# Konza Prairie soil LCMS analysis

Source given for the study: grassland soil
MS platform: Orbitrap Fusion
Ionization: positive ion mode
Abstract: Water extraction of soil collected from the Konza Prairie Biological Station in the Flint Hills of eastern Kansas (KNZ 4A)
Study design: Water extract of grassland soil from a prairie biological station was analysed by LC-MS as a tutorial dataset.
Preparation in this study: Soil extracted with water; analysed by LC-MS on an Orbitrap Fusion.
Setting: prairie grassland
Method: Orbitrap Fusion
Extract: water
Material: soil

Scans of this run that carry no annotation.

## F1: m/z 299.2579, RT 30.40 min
# Ion m/z,Abund %
268.2379,100
68.9406,73
108.9941,73
97.0477,62
82.9469,58
80.9638,58
95.1093,56
137.0792,44
70.9110,39
106.9236,37
123.0320,37
175.1641,35
93.0407,34
111.1029,33
85.0780,32
120.9505,31
90.8775,31
119.0017,30
147.0510,30
66.9893,27
161.1294,24
129.1107,23
149.0491,23
199.0570,23
125.0094,22
135.0183,22
282.2226,22
78.9868,21

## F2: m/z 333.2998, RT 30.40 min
# Ion m/z,Abund %
88.9094,100
115.8887,98
301.1003,76
149.0340,55
133.1401,53
135.0000,53
121.0163,41
199.0649,39
212.9697,37
201.1211,36
83.9718,34
230.0136,32
203.0710,30
217.0421,29
167.0738,28
56.9611,28
71.0421,28
156.9314,28
316.1635,27
95.0193,27
227.9196,25
185.0459,23
189.9790,23
85.0227,23
315.0204,22
219.9758,22
225.0798,22
274.1587,22

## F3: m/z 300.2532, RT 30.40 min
# Ion m/z,Abund %
70.9922,100
56.9025,94
84.9218,64
97.0919,47
68.9777,47
82.9791,39
109.0724,37
95.0388,36
149.1231,36
80.8689,31
123.0097,31
111.0784,29
121.0270,28
137.0784,23
163.1234,22
282.1283,22
222.1149,21
209.0412,21
205.0958,21
286.0325,20
247.1195,20
119.0154,19
265.1997,19
218.9860,18
107.0049,17
236.0494,17
189.0677,17
125.0278,16

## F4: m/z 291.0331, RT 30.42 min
# Ion m/z,Abund %
291.0304,100
288.9984,87
270.9439,32
250.9767,2

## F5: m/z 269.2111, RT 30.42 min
# Ion m/z,Abund %
56.9085,100
84.9349,60
95.0111,59
80.9519,54
133.1027,52
149.0619,45
121.0380,42
223.0764,41
109.1318,37
97.0380,36
68.9773,32
135.1045,32
66.9282,31
107.0149,30
138.9940,29
154.9927,28
152.9967,26
82.9761,26
92.9425,24
237.0652,23
136.9269,23
123.0872,22
110.9511,21
54.9373,20
167.0956,16
205.1216,14
162.9573,14
233.0487,14

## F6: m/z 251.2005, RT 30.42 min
# Ion m/z,Abund %
94.9073,100
80.9506,65
105.0104,53
148.9440,51
109.0711,48
218.9140,47
134.9924,43
68.9360,36
140.8683,35
107.1469,33
93.1310,33
83.0683,32
191.1490,29
120.9892,28
158.8913,26
205.2305,25
119.0350,24
123.1356,23
175.1295,21
162.9405,21
138.9926,18
232.9480,17
173.1893,17
133.0935,17
70.9449,16
237.0732,16
90.9772,16
145.1366,15

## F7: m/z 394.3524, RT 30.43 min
# Ion m/z,Abund %
89.0243,100
133.0180,56
56.9000,31
70.9626,28
195.0272,26
85.0572,23
107.0404,11
362.0455,10
150.9438,9
334.0974,8
177.0718,8
148.9845,7
330.1808,5
99.9755,5
171.0747,5
97.0418,5
72.9952,5
226.9307,5
141.0056,3
167.0332,3
86.9228,3
110.9695,3
317.0951,3
58.9487,3
193.1828,3
201.1973,3
217.0788,3
231.8777,3

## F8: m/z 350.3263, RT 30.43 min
# Ion m/z,Abund %
88.9690,100
56.8899,26
318.2201,24
150.9243,24
133.0786,21
85.0961,20
107.1326,14
332.1196,13
314.9829,8
122.9737,7
207.1123,7
97.0543,7
290.1085,7
116.0969,6
109.0452,6
223.0426,5
257.8930,5
301.0976,5
205.2448,5
306.1200,5
303.9467,4
226.9832,4
286.0323,4
58.9066,4
333.0869,4
273.0183,4
300.1506,4
283.0751,4

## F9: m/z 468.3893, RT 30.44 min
# Ion m/z,Abund %
132.9612,100
88.9673,77
436.2622,37
176.9556,35
85.0985,33
169.0932,31
70.9879,26
369.0156,26
271.2043,23
56.9724,20
102.9515,19
323.1193,18
111.9853,17
360.0966,17
345.1541,16
97.0558,15
341.1327,15
216.7808,15
373.1529,15
195.0398,15
312.9758,15
249.8663,14
342.8676,14
333.2475,13
84.0799,12
424.2505,12
327.0710,12
184.1437,11

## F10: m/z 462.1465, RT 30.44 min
# Ion m/z,Abund %
358.9225,100
340.8399,54
144.8885,29
148.9676,21
225.0272,17
90.9205,15
127.0318,15
84.9852,15
342.8833,15
166.9745,14
96.9331,9
430.0169,7
324.9824,6
429.1590,6
363.2982,6
289.0383,5
369.9445,5
381.1890,5
285.0757,5
353.0321,5
273.1421,5
112.0298,5
116.0953,5
444.2085,5
427.2175,5
214.9659,5
197.0518,5
372.9332,5

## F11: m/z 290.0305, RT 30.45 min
# Ion m/z,Abund %
288.0520,100
270.0611,64
250.0829,4
160.0434,2

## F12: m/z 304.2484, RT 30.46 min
# Ion m/z,Abund %
95.0153,100
111.1135,96
68.9688,92
80.9951,86
120.9395,73
135.0144,73
109.1141,70
97.0212,49
82.9428,42
107.0416,39
93.0274,36
139.0399,35
123.0746,35
148.9586,25
85.0246,25
251.1647,24
137.0128,21
70.9532,20
163.0215,19
133.0235,19
119.0143,19
54.9114,18
233.1264,18
79.0828,18
147.0992,17
145.0013,17
215.1729,17
125.0230,15

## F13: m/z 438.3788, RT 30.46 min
# Ion m/z,Abund %
88.9038,100
133.0435,64
71.0337,23
85.0056,20
56.9009,17
177.0157,15
239.1644,14
150.9399,9
117.0956,7
276.0364,7
421.2013,6
256.0501,6
107.0479,5
268.9600,5
406.3087,5
314.2018,5
388.1744,5
181.1738,5
403.4457,5
332.2113,4
228.0840,4
279.0923,4
69.0705,4
237.0139,4
277.3375,4
121.0201,4
207.0118,4
111.0397,4

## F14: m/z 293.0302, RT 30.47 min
# Ion m/z,Abund %
291.0494,100
273.0229,31
261.0994,8
95.0577,4
275.0872,4
148.9364,4
229.0037,4
172.9854,4
80.9884,3
252.8663,3
107.1278,3
109.0972,2

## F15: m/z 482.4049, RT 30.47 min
# Ion m/z,Abund %
88.9998,100
132.9514,75
227.2044,39
84.9468,25
56.9232,23
111.9156,21
70.9917,18
177.1344,17
282.9296,15
447.1677,12
393.1316,10
152.9298,10
211.1799,10
111.0780,10
355.0852,9
96.8837,9
212.9967,9
301.1178,8
303.1512,8
194.9864,8
336.7854,8
255.0136,8
225.2812,8
158.9713,7
312.8978,7
345.0143,7
401.0198,7
118.8870,7

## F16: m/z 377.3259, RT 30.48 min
# Ion m/z,Abund %
88.0262,100
345.2570,40
88.9599,32
217.1195,27
56.9539,23
328.1419,21
169.0009,20
203.0598,19
358.9965,18
133.0506,18
289.9641,16
230.1381,15
148.9630,15
234.9256,14
327.1833,14
342.0160,14
85.0158,14
110.9962,14
128.9541,13
82.9521,11
231.1334,11
159.9999,11
98.8977,10
269.1140,10
163.1181,10
71.0386,9
312.9333,9
285.0603,9

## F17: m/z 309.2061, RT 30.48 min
# Ion m/z,Abund %
277.1792,100
292.0739,57
291.1126,57
165.0348,46
137.0904,38
249.0335,37
122.9991,35
221.1045,31
111.0570,30
68.9413,30
195.0172,29
244.9801,28
108.9119,28
121.1585,28
265.0729,27
174.9282,26
107.0946,26
134.9804,25
147.0666,24
141.0063,24
133.1476,24
160.9609,23
125.1431,22
235.0836,21
84.9328,21
262.9434,20
151.0795,20
93.0379,18

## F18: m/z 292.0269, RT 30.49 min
# Ion m/z,Abund %
290.0365,100
272.0374,35
252.0102,3

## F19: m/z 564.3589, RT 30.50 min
# Ion m/z,Abund %
89.0216,100
132.9431,95
177.0019,23
87.0542,14
111.9157,12
229.0441,11
174.9362,7
151.8865,6
323.2768,5
289.9701,5
546.3960,5
169.0804,4
275.1436,4
210.9753,4
265.1296,4
68.9369,4
184.1401,3
297.0725,3
291.0482,3
215.0936,3
185.1095,3
199.0312,3
447.1335,3
98.0305,3
126.1314,3
247.1458,3
424.1873,3
321.2090,2

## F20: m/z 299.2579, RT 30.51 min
# Ion m/z,Abund %
80.9586,100
268.1639,84
95.0697,78
68.9786,77
97.0794,60
82.9361,58
267.0292,55
85.0497,50
132.9262,43
92.9772,41
151.0063,40
123.0818,40
147.0005,38
121.0738,38
239.0458,35
135.0868,35
106.9880,34
118.9959,33
282.2168,31
281.0704,31
163.0453,29
207.1173,28
137.0927,27
167.0506,26
161.0782,26
189.0275,25
141.1126,24
155.1229,24

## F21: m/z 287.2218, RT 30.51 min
# Ion m/z,Abund %
135.0630,100
109.0526,93
80.9500,92
121.0180,87
95.0661,84
68.9997,80
111.0505,63
139.0399,59
149.0884,57
209.0831,51
123.1266,50
169.1020,45
96.9996,43
66.9580,41
177.1247,40
106.8918,35
119.0544,35
228.9504,34
213.0663,33
85.0402,32
269.0526,32
57.0043,31
70.9359,31
223.0860,30
195.0947,30
227.0609,27
125.0231,27
82.9501,26

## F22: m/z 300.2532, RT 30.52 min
# Ion m/z,Abund %
56.9346,100
70.9702,92
85.0126,73
134.8706,56
96.9578,54
82.9819,51
109.1178,49
247.1823,44
94.9967,42
121.0278,42
268.1241,40
68.9556,31
177.0379,30
139.0309,29
80.9015,29
163.1481,29
210.0799,28
149.1541,28
107.0731,27
93.0251,26
125.0369,24
54.9608,22
111.0714,21
254.0379,21
219.0860,21
209.1448,20
155.0081,20
190.9556,19

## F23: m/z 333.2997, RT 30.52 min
# Ion m/z,Abund %
88.9137,100
301.0171,99
115.9945,89
156.9538,85
70.9593,66
109.1372,48
138.8162,44
185.1010,42
302.2708,40
224.1507,39
273.1156,36
315.0653,36
269.1490,36
56.9453,35
135.0454,34
96.9605,33
283.0800,32
240.9393,32
98.9323,31
165.0731,31
146.9702,30
106.9980,28
216.9969,28
132.9468,28
262.1203,28
270.1264,28
223.1265,28
199.1534,28

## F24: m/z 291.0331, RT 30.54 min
# Ion m/z,Abund %
288.9572,100
270.9930,39
250.9822,3

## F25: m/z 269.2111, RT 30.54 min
# Ion m/z,Abund %
84.9360,100
95.0095,84
133.0265,81
80.9912,79
121.0426,64
222.9207,62
109.0224,54
122.9705,51
149.0717,50
68.9695,46
96.9316,45
107.0302,42
66.8965,41
92.9733,39
135.1285,36
237.0707,36
152.9255,32
136.9979,31
154.9807,30
82.9351,27
141.1695,27
159.0142,26
139.0689,25
55.0036,24
177.1490,22
125.0361,22
104.8908,21
167.0443,20

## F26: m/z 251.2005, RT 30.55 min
# Ion m/z,Abund %
94.9014,100
81.0480,62
218.9929,59
105.0406,44
148.9620,42
108.9570,39
66.9139,39
132.9956,33
107.1160,30
119.0562,29
233.0288,28
140.8840,25
68.9608,25
83.0060,23
120.8796,23
175.0531,22
135.1207,21
162.9705,21
123.0122,20
145.0842,19
159.1344,18
191.0681,17
209.1802,17
205.0728,16
93.0746,15
177.0441,15
78.9462,13
96.9930,13

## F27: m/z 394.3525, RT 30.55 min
# Ion m/z,Abund %
88.9313,100
132.9432,57
195.0910,25
70.9407,25
84.9834,24
56.9314,23
150.9413,10
313.0573,9
177.0356,8
107.0229,7
97.0536,7
376.0722,6
149.0162,5
243.0364,4
82.8815,4
330.1342,4
170.9729,4
207.2286,4
87.1223,3
376.9366,3
261.7923,3
229.0798,3
362.1895,3
111.0781,3
331.2671,3
359.2351,3
348.8939,3
273.0166,2

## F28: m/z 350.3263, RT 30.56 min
# Ion m/z,Abund %
88.9620,100
71.0263,36
150.9669,35
56.9125,30
318.1555,28
84.9829,24
133.0411,18
106.9725,15
306.1922,13
290.1531,11
332.3227,10
297.0514,8
114.8812,7
116.0344,7
251.1803,6
229.1140,6
97.1171,6
153.9665,6
262.1306,5
315.1265,5
207.0508,5
301.0002,5
218.9993,5
69.0151,5
150.0690,5
276.1563,5
258.1311,4
162.9162,4

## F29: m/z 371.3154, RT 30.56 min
# Ion m/z,Abund %
128.8928,100
111.0450,75
101.0109,75
146.9657,67
268.2545,32
338.8695,29
142.9390,25
311.0318,22
279.1353,21
293.1190,20
307.1376,19
139.0045,16
99.9043,15
92.8851,14
272.1885,14
240.2821,14
70.9009,13
170.9700,13
322.3183,13
181.1964,13
98.9056,12
294.2552,12
327.3187,12
123.0702,11
191.1725,11
84.8662,11
137.0798,11
335.9789,11

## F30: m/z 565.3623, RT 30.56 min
# Ion m/z,Abund %
88.9872,100
132.9710,51
134.0279,22
98.0240,15
291.1841,15
287.0452,14
306.0779,13
167.1567,12
347.2315,12
244.1459,12
177.0614,11
281.1095,11
180.8409,11
362.0385,11
177.9738,10
233.0242,10
197.1793,10
270.9977,9
176.1869,9
321.3071,9
280.2617,8
205.7675,8
447.3405,8
357.1011,8
112.0085,8
208.2571,7
503.9851,7
493.3889,7

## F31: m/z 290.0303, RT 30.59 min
# Ion m/z,Abund %
287.9958,100
270.0779,68
250.0465,3
160.0187,3

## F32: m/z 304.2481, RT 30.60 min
# Ion m/z,Abund %
111.0372,100
80.9749,97
94.9710,96
68.9930,77
108.9556,69
121.0260,61
134.9633,60
123.0928,40
138.9770,38
93.0381,37
97.0135,35
66.9702,35
82.9822,34
70.9640,30
149.1094,25
84.9512,25
251.1449,24
146.9989,20
119.1378,18
272.2181,18
78.9615,17
145.0333,16
133.1271,16
150.9708,16
141.1017,16
99.0839,15
153.0546,15
163.0673,14

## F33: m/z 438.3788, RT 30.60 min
# Ion m/z,Abund %
88.8780,100
133.1413,82
84.9341,22
70.9877,19
238.9784,11
177.0254,10
117.1089,10
329.2422,10
109.0621,6
357.1431,6
421.3387,6
82.8657,5
227.0549,5
96.9597,5
107.0349,5
195.0378,4
385.3100,4
360.1549,4
111.1270,4
126.9873,4
296.9706,4
258.7697,3
103.0382,3
88.1218,3
388.0089,3
214.2583,3
330.0134,3
142.0734,3

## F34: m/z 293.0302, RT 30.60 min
# Ion m/z,Abund %
290.9416,100
272.9110,29
260.9874,7
148.9637,5
160.9757,3
252.9161,3
275.0722,3
80.9156,3
172.9900,3
233.2395,2
107.1092,2
95.0691,2
133.0973,2
137.1071,2

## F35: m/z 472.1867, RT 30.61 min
# Ion m/z,Abund %
112.0252,100
112.9754,28
391.4659,4
245.0804,4
259.1383,3
359.2961,3
313.9624,3
133.1595,3

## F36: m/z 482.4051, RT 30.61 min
# Ion m/z,Abund %
88.8894,100
133.0052,75
85.0203,21
177.1648,19
112.1145,17
71.0486,14
227.2436,14
401.2544,14
211.1105,13
285.2898,12
56.9426,11
450.3684,9
422.2566,8
390.0953,7
239.0878,7
283.1294,7
355.2684,7
190.9992,7
341.2830,7
116.9556,7
87.0807,7
400.3332,6
103.0668,6
213.1553,6
383.1424,6
214.0970,6
137.0428,6
100.9808,6

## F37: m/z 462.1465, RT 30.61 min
# Ion m/z,Abund %
358.8446,100
340.8717,39
148.9562,16
90.9823,15
166.9332,14
84.8962,13
223.0356,12
225.0446,11
126.9198,9
72.9927,7
429.2593,7
324.8668,7
145.0011,6
342.7190,6
362.9728,6
402.8370,4
381.1074,4
356.9750,4
265.0308,4
160.1143,4
331.0553,3
104.9594,3
309.0505,3
361.8290,3
430.1978,3
88.1158,3
339.2966,3
206.9258,3

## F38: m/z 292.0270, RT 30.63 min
# Ion m/z,Abund %
289.9892,100
272.0523,36
251.9669,4
159.9834,2

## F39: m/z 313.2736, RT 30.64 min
# Ion m/z,Abund %
90.9986,100
148.9457,54
94.9790,12
68.9413,8
109.0769,7
97.0596,7
56.9420,7
81.0954,6
123.0429,6
82.9450,5
147.0632,4
120.9751,4
84.9151,4
71.0055,4
137.0625,4
268.2636,3
133.0786,3
140.9678,3
113.0235,3
54.9842,3
119.0953,3
107.0799,3
135.1642,2
175.1680,2

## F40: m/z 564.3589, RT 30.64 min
# Ion m/z,Abund %
133.0205,100
177.0556,26
251.1475,16
86.9472,13
292.8791,9
223.0295,9
278.2028,8
185.1084,8
313.0668,8
266.1306,8
363.1023,8
324.8003,7
111.9854,7
345.0970,7
288.9034,7
321.1923,7
306.1639,7
202.9150,6
260.9231,6
205.0193,6
303.0623,6
72.9495,5
475.0083,5
465.1729,5
225.2564,5
256.1623,5
455.1789,5
201.2525,5

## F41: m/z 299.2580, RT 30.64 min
# Ion m/z,Abund %
94.8827,100
268.2614,87
81.0017,86
97.1269,75
108.9729,60
68.9805,60
123.1346,60
82.9927,54
137.0803,41
71.0900,40
147.0333,39
149.0978,38
107.0109,38
143.0811,37
112.9359,34
133.0823,33
121.1011,32
119.1210,32
111.1081,30
135.0164,30
85.0410,28
129.0506,27
267.1171,27
93.0462,26
67.0714,26
145.1239,25
189.0424,25
153.0238,24

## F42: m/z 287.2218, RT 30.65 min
# Ion m/z,Abund %
121.1116,100
95.0340,74
80.9403,64
82.9202,63
69.0042,61
229.0169,61
255.0094,57
135.0518,55
110.9567,54
71.0336,52
96.9869,52
107.0091,47
223.0859,47
56.8932,43
139.0353,41
136.9781,37
195.0376,34
149.0686,32
153.0164,32
109.0371,30
269.0138,28
123.0611,28
177.0899,26
54.9074,25
185.0527,25
175.0520,24
133.0982,22
101.0704,20

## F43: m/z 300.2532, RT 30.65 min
# Ion m/z,Abund %
56.9325,100
70.9457,76
83.0036,43
95.0293,42
69.0838,39
97.0419,36
84.9571,36
109.0803,32
111.0873,32
149.0244,30
134.9318,30
163.0747,28
121.1315,28
80.9621,28
265.0663,23
219.1892,21
107.0694,19
268.0751,18
138.9923,18
181.0762,17
210.1984,17
54.9840,17
93.0486,17
195.1085,16
157.0371,16
177.1288,15
247.1402,15
253.9583,13

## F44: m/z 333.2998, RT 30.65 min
# Ion m/z,Abund %
89.0007,100
301.1442,100
241.1740,52
111.0627,47
174.9657,40
149.0728,38
116.0357,38
97.0482,35
136.1710,34
85.0816,33
95.0743,33
146.9774,32
231.0883,29
180.8770,28
135.1308,28
107.0688,27
173.0972,27
168.8179,26
121.0816,24
200.9017,24
108.9975,24
269.2474,24
237.0016,24
163.0830,24
316.0344,23
176.9826,23
171.9174,23
208.1370,22

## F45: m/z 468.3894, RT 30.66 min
# Ion m/z,Abund %
89.0464,100
132.9424,81
111.9897,29
271.1777,24
358.7816,24
71.0183,22
84.9782,22
176.9989,18
102.9253,18
329.8955,17
105.0099,17
306.1925,16
436.4027,16
87.0484,15
391.1940,14
355.1531,13
184.1370,12
222.9829,12
216.9724,11
57.0577,11
213.1461,11
149.0100,11
131.0049,11
187.0790,10
130.0998,10
337.0138,10
340.9872,10
271.8102,10

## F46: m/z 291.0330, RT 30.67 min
# Ion m/z,Abund %
289.0071,100
270.9750,34
250.9630,3

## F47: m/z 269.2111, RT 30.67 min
# Ion m/z,Abund %
56.9371,100
85.0108,91
133.0764,68
80.9491,61
121.0769,42
109.0521,39
149.0265,36
95.1025,35
223.0299,35
135.0564,33
97.0325,32
107.0618,30
92.9700,30
155.0765,28
205.0693,26
236.9223,25
66.9720,25
136.9659,24
111.1041,23
125.0414,23
83.0161,22
139.0914,20
78.9682,19
153.0454,19
151.0632,19
68.8864,18
177.0483,17
123.0528,17

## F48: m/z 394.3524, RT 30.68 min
# Ion m/z,Abund %
88.9965,100
133.0255,55
70.9742,32
56.9311,27
195.0490,23
84.9693,22
362.1964,11
107.0191,7
177.0604,6
348.7053,6
72.9483,6
185.0585,6
313.0951,6
327.1625,6
376.1391,5
96.9952,5
150.8954,5
215.0262,5
208.8971,5
148.9852,5
237.0565,4
302.0267,4
86.9512,4
320.2258,4
271.0499,4
149.8919,4
317.1674,4
176.1252,3

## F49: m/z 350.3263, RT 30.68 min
# Ion m/z,Abund %
88.9495,100
318.1604,39
133.0858,35
150.9799,32
70.9124,25
85.0029,24
115.0343,21
106.9294,13
207.0334,13
306.1580,11
315.0756,10
68.9711,9
97.0059,8
300.0797,8
116.0237,8
137.0310,8
193.0481,8
336.1872,7
215.0896,7
122.9350,7
332.2547,7
200.9471,7
262.1430,6
156.9652,6
95.0221,5
292.2174,5
121.0047,5
258.0508,5

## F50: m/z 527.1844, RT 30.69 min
# Ion m/z,Abund %
152.0355,100
111.9750,51
215.1614,6
312.3105,4
177.1206,4
133.0813,4
341.1624,4
207.2374,4
71.0003,4
384.9964,4
371.2735,3
451.1060,3
265.9289,3
301.1256,3
217.0222,3
363.1865,3
282.2307,3
244.2290,3
463.1002,2
84.9467,2
495.3119,2
407.3189,2
242.9288,2
274.3273,2
273.0858,2
393.4005,2
327.2040,2
300.1201,2

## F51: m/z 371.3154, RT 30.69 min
# Ion m/z,Abund %
128.9719,100
101.0732,80
111.0228,55
147.0406,45
268.1065,31
142.9550,22
339.2227,22
56.9480,15
105.0752,15
207.0015,14
353.1520,14
267.1347,13
122.9868,13
217.9453,13
169.0048,13
133.0350,11
200.9659,10
163.0027,10
311.0418,10
161.0559,10
177.0448,9
265.1689,8
88.9723,7
294.9640,7
120.8942,7
335.1175,7
54.9630,7
293.0685,7
